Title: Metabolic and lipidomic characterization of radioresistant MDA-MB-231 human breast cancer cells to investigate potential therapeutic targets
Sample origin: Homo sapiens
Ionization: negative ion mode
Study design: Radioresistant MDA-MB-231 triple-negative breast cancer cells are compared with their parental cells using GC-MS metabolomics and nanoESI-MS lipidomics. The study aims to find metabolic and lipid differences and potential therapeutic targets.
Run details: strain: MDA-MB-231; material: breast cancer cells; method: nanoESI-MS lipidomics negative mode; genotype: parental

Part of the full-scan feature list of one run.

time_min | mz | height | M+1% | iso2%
0.02 | 564.5 | 8.2e3 | - | -
0.03 | 807.8 | 5.5e3 | - | -
0.04 | 759.9 | 6.3e3 | - | -
0.05 | 887.6 | 6.7e3 | - | -
0.05 | 885.6 | 7.7e3 | - | -
0.05 | 788.0 | 6.7e3 | - | -
0.05 | 558.9 | 6.6e3 | 57 | -
0.06 | 537.1 | 1.3e4 | - | -
0.06 | 585.8 | 5.7e3 | - | -
0.06 | 534.6 | 5.3e3 | - | -
0.06 | 562.2 | 8.6e3 | - | -
0.06 | 509.1 | 5.3e3 | - | -
0.07 | 835.6 | 6.0e3 | - | -
0.08 | 788.4 | 8.7e3 | - | -
0.08 | 563.7 | 8.6e3 | - | -
0.08 | 565.6 | 8.3e3 | - | -
0.08 | 594.1 | 7.6e3 | - | -
0.08 | 807.5 | 5.8e3 | - | -
0.09 | 789.5 | 5.4e3 | - | -
0.09 | 594.2 | 9.2e3 | - | -
0.10 | 536.4 | 5.3e3 | - | -
0.10 | 587.3 | 6.0e3 | - | -
0.10 | 537.3 | 1.0e4 | - | -
0.10 | 616.1 | 5.3e3 | - | -
0.11 | 559.0 | 6.3e3 | - | -
0.11 | 586.5 | 8.0e3 | - | -
0.11 | 565.1 | 1.1e4 | - | -
0.11 | 561.2 | 7.3e3 | - | -
0.11 | 887.6 | 6.8e3 | 47 | -
0.11 | 788.2 | 8.1e3 | - | -
0.12 | 610.1 | 5.9e3 | - | -
0.12 | 585.7 | 6.9e3 | - | -
0.12 | 564.1 | 1.1e4 | - | -
0.12 | 885.6 | 8.0e3 | 53 | -
0.12 | 566.2 | 7.5e3 | - | -
0.12 | 568.2 | 5.4e3 | 46 | -
0.13 | 609.1 | 5.7e3 | - | -
0.13 | 583.0 | 5.8e3 | - | -
0.13 | 594.2 | 8.9e3 | - | -
0.13 | 561.2 | 6.8e3 | - | -
